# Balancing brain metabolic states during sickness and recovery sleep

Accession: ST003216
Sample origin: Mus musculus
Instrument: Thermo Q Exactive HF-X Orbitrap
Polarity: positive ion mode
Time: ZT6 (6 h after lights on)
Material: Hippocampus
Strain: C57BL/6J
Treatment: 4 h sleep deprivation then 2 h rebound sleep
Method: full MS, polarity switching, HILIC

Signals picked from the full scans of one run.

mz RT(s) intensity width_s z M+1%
210.0869 564 1.9e6 8 - -
181.1079 564 9.4e5 8 - -
275.0517 564 8.0e5 9 - -
228.1106 564 7.4e5 6 - -
323.0009 564 6.5e5 4 - -
294.0395 564 5.8e5 8 - -
114.0604 564 5.7e5 8 - -
391.2830 564 4.5e5 84 - -
123.1165 564 3.5e5 61 - -
168.0433 565 1.1e6 7 - -
309.1281 565 9.0e5 8 - -
325.1052 565 7.3e5 6 - -
252.1070 565 6.6e5 7 - -
194.1172 565 6.4e5 95 - -
330.0719 565 4.9e5 9 - -
131.1177 565 3.3e5 18 - -
516.4244 566 7.7e5 46 1 32
166.0971 566 5.4e5 91 - -
150.0758 566 5.3e5 7 - -
396.0614 566 4.9e5 4 - -
263.0532 566 3.9e5 22 - -
264.0467 566 3.3e5 21 - -
388.0755 566 2.9e5 7 - -
384.1137 568 3.1e6 8 1 20
184.0779 568 2.5e6 3 - -
232.0363 568 4.2e5 9 - -
384.0346 568 4.1e5 6 - -
121.0281 568 3.0e5 34 - -
306.0575 569 5.0e6 8 1 7
133.0798 569 2.2e6 6 - -
195.0025 569 2.1e6 10 - -
212.0885 569 5.9e5 8 - -
207.1236 569 5.8e5 50 - -
132.0888 569 4.5e5 9 - -
133.0735 569 3.7e5 10 - -
159.0648 569 3.7e5 89 - -
258.9835 569 3.1e5 10 - -
147.0905 569 3.0e5 8 - -
364.0716 569 2.9e5 6 - -
249.0627 570 1.5e6 13 - -
